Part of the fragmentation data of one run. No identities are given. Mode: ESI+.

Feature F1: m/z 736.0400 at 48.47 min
227.2006 100, 328.2845 91, 175.1331 89, 184.0735 66, 309.2787 62, 313.2738 54, 171.1380 54, 157.1224 38, 233.1746 33, 307.2631 29

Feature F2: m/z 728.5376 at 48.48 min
340.3572 100, 537.4879 35, 538.4912 20, 175.1330 17, 233.1746 8, 299.2578 7, 157.1223 6, 313.2734 6, 357.2092 5, 167.0340 5

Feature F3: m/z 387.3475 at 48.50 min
71.0863 100, 57.0708 96, 95.0861 62, 85.1018 60, 129.0549 41, 81.0705 41, 109.1016 33, 83.0862 29, 69.0707 25, 67.0550 24

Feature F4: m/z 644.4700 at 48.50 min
290.2840 100, 264.2685 35, 278.2839 32, 276.2682 24, 175.1330 15, 250.2526 8, 157.1222 7, 233.1752 4, 388.2523 3, 255.2323 3

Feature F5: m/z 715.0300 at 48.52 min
523.4719 100, 227.2005 90, 524.4752 83, 175.1329 35, 525.4782 23, 195.0030 19, 157.1225 15, 233.1744 14, 299.2580 14, 149.0234 9

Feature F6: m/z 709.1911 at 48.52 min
227.2005 100, 537.4879 87, 175.1330 77, 313.2733 40, 538.4908 38, 299.2576 38, 233.1745 37, 157.1224 30, 523.4719 28, 340.3571 24

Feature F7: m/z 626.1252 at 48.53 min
227.2004 100, 340.3569 19, 175.1329 18, 149.0232 12, 290.2840 10, 157.1223 8, 233.1749 7, 264.2681 6, 278.2831 6, 355.0693 6

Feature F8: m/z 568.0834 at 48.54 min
227.2005 100, 175.1329 20, 278.2837 10, 157.1223 10, 228.2038 10, 425.8275 9, 257.2475 7, 233.1745 6, 149.0233 6, 426.8279 6

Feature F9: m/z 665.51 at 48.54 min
278.2838 100, 264.2682 28, 279.2872 22, 290.2837 13, 227.2003 10, 265.2715 6, 175.1327 5, 359.0280 4, 291.2873 4, 283.2621 3

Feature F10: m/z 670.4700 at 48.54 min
227.2004 100, 590.5114 97, 285.0093 95, 355.0696 82, 299.0613 68, 591.5148 41, 356.0699 33, 175.1329 30, 359.0281 28, 286.0097 27

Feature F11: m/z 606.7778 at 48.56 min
175.1328 100, 157.1222 54, 227.2004 45, 233.1744 40, 133.0860 35, 495.2653 29, 228.2042 20, 501.0480 18, 266.9589 16, 307.2629 14

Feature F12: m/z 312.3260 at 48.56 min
312.3258 100, 57.0707 22, 69.0706 19, 83.0861 19, 71.0863 17, 97.1017 17, 95.0860 12, 91.0546 12, 81.0705 11, 85.1018 9

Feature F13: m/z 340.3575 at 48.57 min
340.3571 100, 74.0971 11, 57.0707 2, 69.0706 2, 71.0863 2, 83.0861 1, 97.1017 1, 85.1018 1, 95.0859 1, 81.0703 1

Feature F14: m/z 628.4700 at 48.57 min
227.2004 100, 278.2839 46, 228.2038 17, 264.2682 16, 175.1330 15, 290.2837 9, 149.0234 8, 157.1222 7, 355.0694 6, 285.0096 5

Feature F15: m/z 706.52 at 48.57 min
227.2005 100, 233.1748 35, 535.4721 33, 537.4877 25, 278.2837 24, 307.2629 19, 282.2795 19, 264.2688 16, 199.1694 15, 357.0671 14

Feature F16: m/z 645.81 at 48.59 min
264.2683 100, 290.2839 88, 278.2840 71, 276.2685 35, 227.2005 20, 175.1330 18, 291.2876 16, 265.2722 13, 277.2716 8, 250.2530 8

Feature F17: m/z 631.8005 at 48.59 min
278.2839 100, 264.2683 55, 175.1329 32, 279.2875 25, 227.2005 19, 157.1223 13, 233.1745 13, 228.2042 12, 265.2721 10, 149.0235 7

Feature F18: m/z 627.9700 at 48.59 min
227.2005 100, 278.2841 36, 264.2683 18, 228.2041 15, 175.1330 14, 290.2838 10, 157.1223 7, 149.0234 7, 355.0693 7, 285.0098 6

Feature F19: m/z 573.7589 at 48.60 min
175.1328 100, 227.2004 87, 157.1223 42, 233.1745 33, 133.0859 20, 501.0177 19, 265.1798 19, 475.1494 15, 176.1360 11, 228.2041 11

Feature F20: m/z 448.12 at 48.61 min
360.0284 100, 361.0263 90, 149.0234 55, 167.0554 47, 149.0446 47, 359.0280 40, 362.0259 25, 225.0426 19, 168.0555 16, 150.0444 14

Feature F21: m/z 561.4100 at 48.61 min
227.2004 100, 117.0913 24, 228.2038 19, 175.1330 15, 363.1718 12, 157.1221 9, 501.0178 8, 233.1743 6, 340.3572 5, 413.2666 5

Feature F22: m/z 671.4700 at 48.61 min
227.2004 100, 590.5117 72, 285.0093 58, 355.0693 48, 239.2365 42, 591.5144 41, 299.0613 40, 356.0710 26, 175.1329 26, 286.0089 24

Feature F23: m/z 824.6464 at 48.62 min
227.2004 100, 255.2316 96, 256.2350 18, 228.2038 15, 59.0500 4, 95.0861 3, 71.0863 2, 89.0602 2

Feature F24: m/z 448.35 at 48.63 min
361.0262 100, 360.0287 96, 149.0235 59, 167.0554 55, 149.0447 47, 359.0282 39, 362.0260 28, 225.0427 22, 168.0556 20, 344.9941 15

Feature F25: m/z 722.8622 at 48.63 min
175.1329 100, 313.2731 76, 535.4717 66, 551.5032 57, 537.4872 48, 233.1745 39, 157.1223 36, 227.2003 34, 199.1691 32, 307.2628 28

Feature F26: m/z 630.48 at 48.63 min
278.2839 100, 227.2005 74, 264.2683 46, 175.1329 22, 279.2874 19, 228.2038 15, 157.1224 10, 265.2715 9, 233.1747 8, 149.0232 6

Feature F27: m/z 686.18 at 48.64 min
355.0695 100, 299.0614 97, 285.0092 67, 223.0635 36, 225.0426 35, 356.0702 34, 359.0282 26, 300.0618 25, 357.0681 16, 286.0094 15

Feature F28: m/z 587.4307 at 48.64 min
227.2004 100, 228.2037 60, 175.1329 58, 157.1224 32, 233.1742 20, 149.0233 13, 340.3581 12, 133.0860 12, 229.2073 11, 199.1690 10

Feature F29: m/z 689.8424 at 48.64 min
357.0675 100, 299.0613 90, 301.0590 76, 175.1329 73, 355.0695 73, 285.0089 67, 184.0733 63, 300.0618 57, 287.0067 57, 356.0702 56

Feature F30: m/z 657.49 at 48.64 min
227.2005 100, 175.1329 56, 429.2328 54, 233.1745 25, 157.1223 24, 416.1473 22, 430.2360 21, 276.2682 19, 228.2040 18, 576.4987 10

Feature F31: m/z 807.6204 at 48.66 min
227.2004 100, 255.2316 95, 256.2350 17, 228.2038 15, 59.0500 6, 57.0706 4, 95.0861 3, 71.0863 3, 85.1017 2

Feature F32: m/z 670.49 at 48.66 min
590.5118 100, 239.2368 94, 227.2004 84, 285.0094 71, 355.0696 67, 299.0613 54, 385.2952 48, 591.5145 38, 175.1328 27, 356.0698 26

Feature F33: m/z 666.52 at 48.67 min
278.2839 100, 264.2683 35, 279.2873 25, 265.2717 9, 227.2004 6, 359.0283 5, 175.1328 5, 376.2511 3, 280.2909 3, 532.5092 3

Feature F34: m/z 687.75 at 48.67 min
299.0614 100, 355.0696 96, 285.0092 75, 356.0701 41, 223.0636 39, 225.0426 39, 300.0619 32, 357.0678 27, 359.0278 25, 286.0095 22

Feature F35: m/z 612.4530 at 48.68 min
227.2004 100, 264.2683 35, 175.1329 34, 299.0615 26, 355.0693 22, 285.0090 19, 233.1747 15, 157.1224 14, 228.2040 13, 356.0700 12

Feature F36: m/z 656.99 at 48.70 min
227.2003 100, 175.1328 63, 429.2325 43, 157.1221 30, 233.1744 27, 416.1471 16, 430.2360 16, 228.2035 15, 576.4959 13, 276.2682 9

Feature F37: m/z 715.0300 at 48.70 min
227.2003 100, 175.1328 41, 523.4719 31, 524.4748 25, 233.1744 19, 157.1222 17, 307.2621 12, 149.0233 10, 199.1691 8, 525.4785 8

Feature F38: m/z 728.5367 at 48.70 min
340.3571 100, 537.4878 19, 538.4910 12, 175.1329 8, 233.1746 4, 539.4935 4, 157.1223 3, 313.2737 3, 299.2580 3, 307.2628 2

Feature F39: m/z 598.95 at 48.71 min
175.1329 100, 255.2315 47, 157.1223 43, 233.1745 38, 227.2003 29, 149.0233 20, 133.0861 15, 299.0615 11, 176.1360 10, 226.2525 9

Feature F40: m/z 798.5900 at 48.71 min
167.0338 100, 227.2003 15, 175.1332 11, 307.2631 11, 536.5395 11, 359.0270 8, 168.0371 8, 413.2662 7, 537.5509 5, 278.2838 5

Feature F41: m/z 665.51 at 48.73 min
278.2840 100, 264.2684 38, 279.2873 21, 265.2718 8, 227.2005 4, 532.5085 3, 376.2513 3, 175.1329 3, 359.0290 2

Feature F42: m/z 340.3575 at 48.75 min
340.3573 100, 74.0972 11, 57.0708 2, 71.0864 1, 83.0863 1, 69.0706 1, 95.0860 1, 97.1015 1, 81.0705 1

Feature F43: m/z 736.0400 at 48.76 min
175.1329 100, 184.0733 67, 227.2005 60, 313.2738 46, 551.5038 40, 157.1224 38, 233.1745 36, 325.2736 35, 549.4880 35, 307.2628 28

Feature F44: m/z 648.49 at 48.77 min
278.2839 100, 264.2683 39, 279.2873 21, 265.2717 8, 309.2778 3, 376.2514 2, 227.2006 2, 171.1378 2

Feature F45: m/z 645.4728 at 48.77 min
264.2684 100, 278.2840 88, 309.2785 40, 171.1379 33, 276.2683 25, 175.1328 16, 290.2843 15, 265.2719 14, 227.2005 14, 157.1224 8

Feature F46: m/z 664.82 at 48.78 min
278.2840 100, 264.2684 38, 279.2873 19, 265.2719 7, 227.2003 5, 376.2517 4, 532.5091 3, 175.1328 3

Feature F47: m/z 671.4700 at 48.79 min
239.2369 100, 227.2004 85, 590.5116 77, 591.5146 41, 385.2947 40, 285.0099 37, 355.0685 31, 367.2836 25, 299.0625 24, 175.1329 23

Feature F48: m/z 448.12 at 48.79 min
360.0286 100, 361.0260 95, 149.0236 60, 167.0554 55, 149.0446 50, 359.0281 44, 362.0265 26, 168.0557 17, 225.0425 17, 325.9865 15

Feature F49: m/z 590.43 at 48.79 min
175.1329 100, 265.1796 55, 233.1748 42, 227.2003 33, 255.2322 25, 501.0167 17, 573.5319 13, 413.2674 12, 177.1124 10, 362.1404 10

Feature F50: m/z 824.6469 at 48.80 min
227.2005 100, 255.2317 97, 256.2350 17, 228.2039 15, 59.0500 8, 71.0862 3, 95.0861 3, 89.0603 2

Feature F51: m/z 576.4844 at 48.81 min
227.2004 100, 228.2038 16, 59.0500 14, 87.0446 2, 57.0343 2

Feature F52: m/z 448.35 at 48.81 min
361.0261 100, 360.0285 92, 149.0235 81, 167.0555 53, 149.0446 47, 359.0284 40, 362.0272 25, 225.0429 19, 168.0558 18, 169.0518 14

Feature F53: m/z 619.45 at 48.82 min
283.2629 100, 171.1379 66, 227.2004 43, 284.2664 15, 175.1330 15, 157.1224 8, 340.3567 7, 172.1412 6, 264.2690 5, 228.2040 5

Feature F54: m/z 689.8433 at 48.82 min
184.0734 100, 175.1330 86, 227.2004 53, 299.0614 51, 357.0678 51, 301.0592 46, 149.0234 41, 233.1747 36, 282.2790 35, 285.0089 34

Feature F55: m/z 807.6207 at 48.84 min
227.2005 100, 255.2318 98, 59.0500 17, 256.2351 16, 228.2039 14, 57.0707 4, 81.0705 3, 95.0861 3, 87.0447 3, 57.0344 3

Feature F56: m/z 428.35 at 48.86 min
187.0754 100, 359.0281 25, 243.1379 21, 188.0787 14, 167.0555 9, 360.0284 7, 149.0450 6, 244.1412 4, 98.9847 4, 95.0861 4

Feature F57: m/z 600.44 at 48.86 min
175.1329 100, 233.1746 42, 255.2314 40, 227.2004 20, 176.1361 10, 307.2624 10, 419.2337 9, 291.2157 9, 256.2349 9, 309.2263 8

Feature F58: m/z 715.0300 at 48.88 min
227.2005 100, 175.1330 37, 199.1693 25, 307.2631 24, 520.3006 23, 523.4728 20, 157.1225 15, 233.1749 15, 524.4752 14, 149.0233 13

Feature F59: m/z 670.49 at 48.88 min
239.2368 100, 590.5115 55, 227.2006 52, 385.2936 45, 285.0093 29, 591.5164 24, 367.2836 21, 240.2406 20, 299.0619 20, 355.0708 17

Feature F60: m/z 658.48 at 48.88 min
278.2840 100, 175.1330 82, 227.2005 78, 233.1745 38, 576.4960 35, 157.1224 35, 264.2685 24, 276.2686 23, 290.2839 23, 228.2038 21

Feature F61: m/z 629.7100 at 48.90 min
278.2841 100, 227.2005 91, 264.2684 41, 285.0093 40, 299.0613 35, 357.0677 34, 355.0697 33, 356.0702 30, 309.2787 30, 286.0094 28

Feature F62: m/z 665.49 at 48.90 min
278.2840 100, 264.2683 36, 279.2872 23, 265.2716 8, 227.2005 5, 175.1330 4, 532.5087 3, 376.2513 3, 359.0277 3, 280.2906 2

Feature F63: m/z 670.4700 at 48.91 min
239.2368 100, 227.2008 50, 385.2943 47, 590.5132 40, 367.2840 23, 285.0096 19, 240.2410 16, 355.0700 16, 175.1328 16, 299.0615 15

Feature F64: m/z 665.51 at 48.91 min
278.2841 100, 264.2685 38, 279.2874 22, 265.2718 7, 227.2005 5, 175.1330 4, 532.5088 4, 376.2513 4, 359.0287 3

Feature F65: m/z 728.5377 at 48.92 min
340.3574 100, 537.4880 52, 538.4915 35, 175.1331 25, 233.1748 11, 157.1224 9, 539.4943 9, 307.2630 7, 195.0031 7, 359.0284 6

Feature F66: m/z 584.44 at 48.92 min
227.2006 100, 582.4426 22, 228.2039 15, 175.1331 7, 157.1223 3, 133.0860 2, 149.0235 2

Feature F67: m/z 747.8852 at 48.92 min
328.2843 100, 342.3000 92, 175.1330 44, 184.0734 26, 233.1747 21, 307.2628 17, 157.1223 16, 358.1957 16, 299.0615 15, 561.4904 14

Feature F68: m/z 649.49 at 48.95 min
278.2840 100, 264.2684 72, 279.2873 24, 265.2717 10, 175.1328 5, 171.1381 3, 310.2816 3, 309.2784 3, 227.2007 3, 280.2909 3

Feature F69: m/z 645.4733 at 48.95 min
309.2784 100, 171.1379 77, 278.2839 48, 264.2683 37, 310.2820 19, 175.1330 14, 227.2006 9, 276.2685 8, 172.1413 7, 157.1223 4

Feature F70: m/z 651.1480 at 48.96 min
264.2683 100, 278.2840 51, 279.2873 25, 265.2718 23, 175.1328 8, 233.1741 4, 157.1223 4, 280.2911 3, 362.2358 3, 227.2002 3

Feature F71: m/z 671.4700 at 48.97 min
239.2369 100, 227.2003 85, 385.2947 47, 590.5139 39, 591.5174 24, 240.2397 21, 367.2834 21, 285.0089 16, 175.1333 16, 386.2979 15

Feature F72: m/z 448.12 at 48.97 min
149.0234 100, 360.0288 54, 361.0260 51, 149.0441 28, 167.0555 27, 359.0282 26, 362.0261 15, 168.0555 12, 225.0427 10, 150.0267 9

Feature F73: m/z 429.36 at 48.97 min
187.0754 100, 243.1378 20, 188.0786 15, 359.0284 6, 244.1414 5, 167.0555 2, 360.0285 2

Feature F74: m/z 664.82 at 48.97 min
278.2840 100, 264.2683 35, 279.2873 19, 265.2718 6, 227.2003 5, 532.5079 4, 376.2517 4, 175.1329 3, 359.0286 2

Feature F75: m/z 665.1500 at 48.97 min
278.2840 100, 264.2684 34, 279.2873 19, 265.2717 7, 227.2004 5, 175.1331 3, 376.2513 3, 532.5096 3, 359.0284 2

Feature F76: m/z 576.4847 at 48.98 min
227.2004 100, 59.0500 21, 228.2038 16, 255.2317 5, 199.1692 5, 87.0446 3, 57.0343 3, 117.0913 3

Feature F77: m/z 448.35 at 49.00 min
149.0234 100, 361.0260 56, 360.0285 52, 167.0554 29, 149.0440 25, 359.0278 23, 362.0262 17, 225.0426 12, 150.0268 10, 150.0445 9

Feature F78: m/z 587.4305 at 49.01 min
227.2003 100, 228.2038 65, 587.4390 59, 175.1329 52, 157.1223 26, 133.0860 15, 233.1744 14, 457.1692 12, 283.2630 10, 362.1401 9

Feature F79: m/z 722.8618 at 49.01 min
535.4720 100, 313.2733 63, 175.1329 56, 536.4755 25, 157.1223 23, 233.1742 21, 307.2628 21, 227.2003 19, 278.2840 19, 299.2576 19

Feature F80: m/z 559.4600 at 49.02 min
227.2005 100, 228.2038 16, 255.2317 10, 199.1694 8, 117.0913 4, 149.0234 4, 363.1720 4, 175.1330 3

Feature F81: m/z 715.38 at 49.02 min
520.3001 100, 715.3797 62, 521.3035 41, 658.3146 28, 227.2004 28, 195.0838 28, 504.2686 19, 659.3176 16, 464.2371 15, 299.1095 14

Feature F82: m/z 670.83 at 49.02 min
239.2367 100, 227.2005 99, 590.5125 72, 385.2946 52, 591.5153 28, 175.1329 25, 355.0698 23, 285.0091 22, 299.0610 19, 367.2838 18

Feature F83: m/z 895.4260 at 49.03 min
358.1958 100, 359.1991 23, 100.0762 14, 195.0839 12, 343.1723 11, 389.1600 7, 360.1949 4, 89.0603 3, 72.0816 3, 72.0452 3

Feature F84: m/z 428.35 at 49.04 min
187.0754 100, 243.1379 23, 188.0786 15, 359.0286 4, 244.1411 4

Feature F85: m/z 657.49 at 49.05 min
227.2005 100, 175.1329 51, 576.4964 42, 157.1223 22, 577.4984 20, 233.1746 19, 228.2038 16, 464.2379 14, 276.2680 9, 578.5080 8

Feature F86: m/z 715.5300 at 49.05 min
520.3004 100, 521.3037 38, 227.2004 29, 195.0838 24, 658.3138 19, 504.2686 15, 464.2360 13, 299.1096 12, 522.3036 11, 659.3169 11

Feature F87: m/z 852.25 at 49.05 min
358.1957 100, 359.0280 95, 355.0697 85, 285.0093 81, 299.0613 60, 199.1693 58, 309.2785 56, 360.0283 40, 356.0702 36, 389.1599 27

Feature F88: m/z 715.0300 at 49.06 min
520.3005 100, 521.3040 38, 227.2005 27, 195.0839 26, 658.3146 24, 464.2379 15, 504.2694 13, 299.1096 13, 659.3178 12, 175.1330 11

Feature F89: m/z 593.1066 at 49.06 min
547.4046 100, 575.3992 74, 548.4080 50, 175.1329 43, 285.0095 41, 576.4026 38, 591.3940 32, 299.0616 29, 355.0694 26, 157.1222 20

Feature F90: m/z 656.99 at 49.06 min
227.2004 100, 175.1329 53, 576.4960 35, 233.1745 22, 157.1223 21, 577.4980 17, 228.2038 16, 464.2416 9, 307.2625 7, 149.0235 6

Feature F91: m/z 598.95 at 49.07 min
175.1329 100, 157.1223 44, 255.2314 44, 227.2004 43, 233.1746 35, 149.0233 23, 133.0860 19, 238.2527 16, 299.0615 11, 226.2528 11

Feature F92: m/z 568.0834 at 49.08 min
227.2005 100, 175.1330 23, 265.1797 17, 278.2838 13, 149.0233 13, 157.1224 11, 493.2049 10, 228.2040 9, 425.8281 8, 233.1751 7

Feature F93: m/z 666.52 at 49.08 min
278.2840 100, 264.2683 26, 279.2873 24, 265.2716 6, 227.2006 4, 175.1329 4, 359.0286 3, 532.5084 3, 376.2511 3, 280.2908 3

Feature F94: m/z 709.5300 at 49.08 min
537.4875 100, 227.2005 99, 175.1330 92, 538.4910 46, 233.1744 44, 157.1223 36, 313.2732 29, 299.2573 29, 647.4222 25, 307.2627 21

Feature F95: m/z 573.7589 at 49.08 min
227.2004 100, 255.2316 26, 199.1692 20, 175.1329 5, 157.1223 3

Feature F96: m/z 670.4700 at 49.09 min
227.2004 100, 590.5123 76, 239.2369 72, 385.2939 38, 175.1330 36, 591.5144 31, 299.0613 23, 355.0691 22, 367.2838 18, 285.0088 17

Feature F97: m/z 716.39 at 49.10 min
520.3002 100, 714.3763 61, 521.3033 46, 195.0838 24, 716.3795 24, 227.2004 19, 658.3143 18, 522.3028 16, 464.2369 16, 504.2687 13

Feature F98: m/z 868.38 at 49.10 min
358.1958 100, 359.1988 24, 389.1600 23, 195.0838 11, 227.2004 10, 255.2316 10, 343.1724 7, 302.1332 7, 390.1635 6, 360.1947 5

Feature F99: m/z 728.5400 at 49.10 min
537.4877 100, 538.4911 53, 175.1330 34, 534.2798 28, 340.3572 17, 233.1747 16, 313.2734 14, 539.4943 13, 157.1224 13, 307.2629 12

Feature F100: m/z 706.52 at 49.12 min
175.1329 100, 227.2003 91, 535.4718 85, 184.0734 63, 157.1223 50, 278.2838 43, 536.4759 38, 149.0233 37, 282.2789 34, 233.1741 33

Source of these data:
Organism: Theonella swinhoei
Instrument: Q Exactive
Study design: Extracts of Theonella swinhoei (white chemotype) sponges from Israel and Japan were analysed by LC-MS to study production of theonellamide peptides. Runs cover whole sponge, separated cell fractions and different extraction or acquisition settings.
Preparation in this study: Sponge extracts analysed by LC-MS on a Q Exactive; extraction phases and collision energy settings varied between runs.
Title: Theonella swinhoei (white chemotype)
Accession: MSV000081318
